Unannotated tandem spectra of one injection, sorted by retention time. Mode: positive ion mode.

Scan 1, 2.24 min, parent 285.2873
97.102 (19), 101.057 (29), 103.076 (100), 104.082 (27), 109.100 (17), 111.117 (29), 117.094 (56), 121.100 (19), 125.097 (17), 131.108 (35), 135.118 (56), 136.131 (17), 137.131 (20), 139.111 (50), 145.119 (26), 149.130 (34), 154.133 (18), 165.165 (19), 167.171 (18), 170.159 (21), 173.155 (30), 177.163 (30), 182.064 (17), 187.165 (23), 191.166 (27), 201.183 (21), 209.116 (23), 213.186 (22), 214.964 (21), 215.201 (29), 219.190 (19), 223.201 (29), 244.233 (19), 247.239 (29), 259.116 (21), 265.251 (23)

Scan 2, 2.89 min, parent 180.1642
100.990 (4), 101.096 (13), 106.936 (4), 107.070 (63), 113.030 (5), 116.962 (5), 119.053 (10), 123.082 (3), 125.031 (3), 126.043 (6), 127.010 (4), 128.059 (12), 131.038 (6), 132.058 (4), 133.063 (4), 141.070 (8), 145.016 (7), 145.119 (3), 147.088 (4), 153.067 (3), 154.074 (33), 157.052 (10), 160.094 (11), 163.027 (14), 163.132 (100), 164.135 (11), 165.137 (4), 175.064 (8), 177.059 (3), 178.076 (4)

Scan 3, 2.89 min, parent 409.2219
114.033 (7), 129.022 (10), 131.037 (20), 133.010 (6), 149.048 (16), 157.051 (7), 165.042 (6), 167.061 (5), 175.063 (10), 177.109 (6), 185.113 (13), 193.075 (9), 201.078 (5), 211.003 (6), 219.091 (10), 237.103 (6), 247.084 (100), 248.088 (25), 259.065 (6), 265.096 (52), 266.100 (6), 267.083 (4), 269.086 (5), 279.109 (5), 287.093 (6), 300.051 (5), 363.207 (11), 364.204 (8), 388.987 (5)

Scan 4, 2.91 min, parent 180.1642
83.084 (3), 89.061 (4), 97.970 (4), 99.031 (4), 100.990 (7), 101.096 (19), 107.070 (48), 108.075 (6), 109.075 (7), 110.047 (3), 119.053 (15), 125.037 (7), 126.043 (21), 127.044 (4), 128.058 (10), 129.020 (7), 131.035 (6), 132.062 (4), 135.084 (4), 137.011 (3), 141.063 (5), 145.017 (15), 148.078 (4), 149.049 (7), 153.070 (4), 154.074 (35), 155.083 (4), 157.052 (4), 160.090 (3), 161.074 (4), 163.029 (9), 163.132 (100), 164.136 (24), 167.056 (4), 175.064 (6), 176.099 (4)

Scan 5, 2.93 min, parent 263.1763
107.068 (7), 110.051 (8), 125.037 (7), 126.040 (9), 127.993 (7), 129.023 (7), 131.043 (9), 135.938 (8), 145.021 (11), 154.078 (8), 163.026 (18), 171.008 (7), 172.987 (8), 182.107 (100), 182.969 (7), 183.109 (17), 184.038 (7), 184.097 (10), 191.107 (9), 193.074 (12), 201.082 (8), 207.145 (9), 217.046 (13), 218.029 (7), 219.089 (12), 222.010 (7), 230.144 (8), 232.037 (6), 233.027 (7), 235.060 (17), 247.085 (6), 247.200 (7), 251.070 (7), 261.126 (9), 261.194 (7)

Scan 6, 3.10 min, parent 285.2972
101.056 (30), 103.074 (57), 108.091 (30), 109.098 (54), 110.101 (30), 111.115 (30), 117.091 (31), 121.095 (36), 125.096 (100), 131.105 (31), 135.115 (31), 139.111 (49), 139.151 (30), 145.122 (27), 153.122 (37), 163.149 (31), 178.172 (37), 181.157 (33), 186.982 (33), 187.104 (30), 191.172 (28), 201.184 (28), 205.187 (34), 209.098 (42), 215.203 (27), 225.221 (30), 229.217 (34), 243.235 (30), 245.042 (28), 247.235 (43), 248.234 (25), 249.217 (28), 255.115 (28), 266.256 (28), 283.150 (34), 283.261 (52)

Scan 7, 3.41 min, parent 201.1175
95.083 (7), 99.045 (12), 101.061 (20), 109.102 (13), 111.043 (100), 112.047 (19), 121.066 (6), 124.966 (6), 127.010 (7), 128.951 (6), 129.054 (73), 130.056 (7), 137.095 (7), 138.053 (6), 143.998 (6), 147.065 (17), 155.106 (8), 155.978 (6), 156.137 (6), 158.959 (12), 159.004 (7), 159.967 (5), 160.011 (6), 170.070 (7), 174.974 (7), 180.023 (7), 181.994 (7), 183.101 (12)

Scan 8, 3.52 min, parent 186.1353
99.067 (20), 101.951 (21), 123.972 (23), 127.092 (41), 135.015 (20), 143.964 (15), 143.998 (17), 145.018 (17), 145.105 (48), 145.932 (17), 161.972 (17), 163.114 (100), 163.940 (65), 164.065 (18), 164.113 (14), 172.976 (19), 180.015 (20), 181.125 (33), 181.948 (25), 184.125 (19), 184.173 (17)

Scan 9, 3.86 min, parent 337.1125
105.034 (51), 160.983 (49), 195.983 (56), 197.016 (100), 215.027 (42), 229.975 (51), 265.025 (44), 266.021 (47), 267.029 (40), 269.063 (47), 277.119 (58), 279.052 (63), 297.058 (37), 308.907 (51), 314.051 (35), 315.070 (60)

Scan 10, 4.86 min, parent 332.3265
105.035 (42), 149.059 (100), 150.061 (26), 164.886 (24), 167.115 (26), 196.047 (21), 213.128 (23), 220.904 (21), 229.996 (20), 256.065 (23), 265.896 (23), 270.280 (17), 277.867 (24), 289.104 (20), 295.180 (26)

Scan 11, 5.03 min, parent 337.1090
129.066 (76), 171.109 (76), 227.051 (100), 239.024 (80), 263.993 (52), 292.872 (76), 319.138 (84), 335.190 (84)

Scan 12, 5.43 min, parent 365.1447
249.886 (29), 265.125 (32), 299.069 (38), 323.163 (100), 324.181 (43), 329.171 (31), 340.224 (31), 356.866 (34), 360.250 (29), 363.165 (20)

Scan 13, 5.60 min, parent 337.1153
95.048 (18), 173.097 (23), 191.104 (27), 213.088 (21), 293.144 (19), 313.875 (20), 321.226 (18), 325.141 (100), 335.213 (13)

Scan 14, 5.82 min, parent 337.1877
162.006 (81), 246.960 (100), 308.247 (70), 309.040 (70), 317.196 (74), 335.233 (78)

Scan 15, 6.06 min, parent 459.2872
107.049 (10), 117.068 (7), 135.082 (21), 136.085 (7), 145.063 (7), 147.073 (11), 173.095 (16), 174.100 (7), 191.106 (100), 192.108 (19), 193.110 (7), 235.131 (11), 240.865 (7), 247.166 (6), 265.174 (6), 266.100 (6), 288.922 (6), 291.221 (7), 309.206 (27), 310.208 (6), 323.161 (18), 324.165 (4), 337.114 (6), 390.875 (6), 417.165 (7)

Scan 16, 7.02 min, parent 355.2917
113.077 (71), 123.117 (68), 129.075 (65), 147.082 (79), 267.149 (59), 283.912 (91), 285.173 (56), 290.041 (65), 293.257 (68), 296.284 (41), 308.142 (76), 313.296 (91), 331.298 (68), 332.298 (53), 349.376 (65), 353.273 (100)

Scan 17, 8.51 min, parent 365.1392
103.020 (9), 141.114 (4), 162.906 (8), 226.946 (14), 227.996 (7), 278.926 (7), 319.269 (7), 363.170 (8), 365.135 (100)

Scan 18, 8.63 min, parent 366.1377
120.007 (36), 146.103 (34), 158.974 (36), 243.094 (27), 283.169 (38), 366.138 (100)

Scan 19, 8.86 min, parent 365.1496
107.966 (100), 168.869 (49), 189.119 (56), 195.129 (49), 226.948 (51), 243.094 (40), 287.716 (46)

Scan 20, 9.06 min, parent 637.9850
115.112 (10), 141.114 (7), 142.126 (6), 173.152 (9), 174.156 (8), 191.164 (7), 193.115 (6), 214.157 (7), 231.197 (6), 232.187 (9), 233.171 (13), 233.908 (6), 250.197 (6), 269.722 (6), 280.182 (6), 290.231 (8), 309.323 (6), 359.251 (10), 360.858 (6), 363.215 (9), 365.138 (6), 385.805 (6), 385.840 (6), 451.399 (6), 540.423 (6), 553.278 (6), 601.446 (6), 626.971 (17), 627.484 (11), 627.980 (7), 634.397 (6), 635.488 (58), 635.584 (7), 635.991 (100)

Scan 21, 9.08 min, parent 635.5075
115.112 (20), 117.091 (19), 173.153 (30), 214.160 (21), 219.099 (18), 233.188 (21), 269.720 (17), 270.212 (21), 284.817 (18), 298.743 (45), 309.229 (16), 371.239 (18), 406.323 (16), 453.315 (22), 496.442 (16), 605.353 (16), 611.773 (17), 626.973 (100), 627.478 (36), 627.977 (29), 628.762 (21), 629.951 (27), 630.458 (23), 632.971 (20), 633.932 (20)

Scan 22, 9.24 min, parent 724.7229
115.075 (6), 175.127 (8), 189.157 (7), 215.824 (10), 233.173 (12), 238.255 (7), 254.287 (7), 264.177 (7), 267.321 (7), 273.694 (7), 281.301 (8), 283.319 (7), 293.311 (8), 301.222 (9), 309.344 (7), 319.752 (7), 330.232 (7), 337.099 (7), 339.344 (7), 349.253 (9), 368.385 (7), 379.729 (7), 395.017 (7), 402.943 (10), 436.752 (6), 447.307 (7), 531.898 (9), 612.398 (7), 658.967 (7), 670.974 (7), 706.707 (15), 707.698 (9), 717.240 (8), 722.083 (7), 722.502 (9), 724.716 (100)

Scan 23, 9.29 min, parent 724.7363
115.073 (28), 121.105 (29), 144.077 (28), 193.151 (27), 201.115 (33), 269.866 (25), 292.293 (48), 293.287 (62), 310.306 (66), 320.328 (63), 321.312 (47), 328.321 (46), 338.340 (100), 339.344 (28), 346.333 (49), 356.350 (44), 372.246 (27), 448.299 (28), 454.013 (32), 532.352 (30), 554.879 (30), 605.450 (33), 621.419 (34), 685.419 (43), 688.700 (39), 689.702 (32), 706.702 (73), 707.718 (39), 708.717 (29), 717.511 (34), 721.315 (49), 721.624 (42), 721.754 (57), 722.021 (28), 722.321 (66), 722.568 (39)

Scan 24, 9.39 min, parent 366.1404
134.886 (18), 141.116 (30), 151.098 (17), 243.093 (30), 274.945 (18), 366.139 (100)

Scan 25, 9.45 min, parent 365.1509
107.963 (66), 129.987 (49), 133.084 (56), 139.034 (54), 151.098 (95), 196.835 (54), 210.954 (46), 214.963 (100), 243.094 (68), 244.104 (51), 295.990 (54), 347.300 (44), 363.169 (63)

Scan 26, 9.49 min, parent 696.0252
117.089 (9), 173.152 (8), 175.133 (8), 252.189 (8), 270.212 (7), 272.193 (7), 280.272 (6), 297.281 (9), 298.740 (6), 299.951 (6), 350.309 (6), 601.448 (7), 674.672 (7), 685.017 (9), 687.502 (11), 687.982 (11), 692.520 (6), 692.909 (8), 693.239 (8), 693.532 (100), 693.928 (10), 694.034 (79), 694.331 (7), 694.405 (8)

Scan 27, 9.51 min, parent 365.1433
149.021 (47), 158.965 (47), 184.882 (51), 226.952 (44), 243.100 (100), 341.811 (44), 347.320 (44)

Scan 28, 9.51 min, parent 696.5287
115.111 (15), 117.092 (31), 166.122 (12), 173.154 (15), 174.159 (11), 175.129 (9), 224.170 (12), 263.096 (8), 290.272 (11), 295.225 (11), 297.275 (21), 354.377 (8), 414.827 (14), 417.984 (9), 429.286 (14), 515.737 (9), 559.907 (9), 618.183 (9), 674.632 (10), 685.015 (13), 685.536 (9), 686.552 (10), 687.504 (12), 687.989 (9), 692.502 (11), 693.536 (41), 693.727 (11), 694.030 (100), 694.193 (9), 694.536 (36), 694.972 (9)

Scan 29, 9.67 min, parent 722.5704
117.090 (59), 173.153 (67), 175.129 (38), 192.108 (28), 310.312 (39), 320.333 (47), 328.322 (58), 338.342 (39), 346.322 (28), 356.354 (41), 408.308 (29), 555.366 (28), 604.805 (29), 699.965 (37), 701.439 (33), 706.707 (87), 707.717 (55), 711.018 (32), 712.498 (29), 714.036 (32), 714.508 (30), 714.546 (45), 715.531 (41), 716.288 (48), 716.521 (55), 719.032 (31), 719.290 (44), 719.548 (44), 719.786 (35), 720.015 (45), 720.062 (59), 720.542 (100), 720.775 (46), 721.028 (53)

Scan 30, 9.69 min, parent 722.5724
115.109 (58), 117.089 (95), 137.106 (37), 173.151 (100), 174.157 (52), 232.863 (37), 310.299 (45), 371.254 (40), 374.369 (38), 388.277 (38), 427.039 (38), 467.301 (48), 505.341 (37), 545.366 (44), 583.389 (49), 679.455 (45), 705.504 (47), 706.716 (55), 714.045 (38), 715.032 (52), 715.271 (47), 716.033 (40), 717.022 (41), 717.294 (38), 717.895 (38), 719.272 (48), 719.541 (56), 719.784 (56), 720.267 (55), 720.531 (92), 720.757 (40), 720.794 (63), 721.027 (89)

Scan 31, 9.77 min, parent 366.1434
107.965 (91), 134.085 (95), 160.910 (100), 162.903 (91), 196.978 (86), 243.105 (86), 324.324 (95)

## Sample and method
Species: Homo sapiens
MS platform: maXis
Material: skin swab
Data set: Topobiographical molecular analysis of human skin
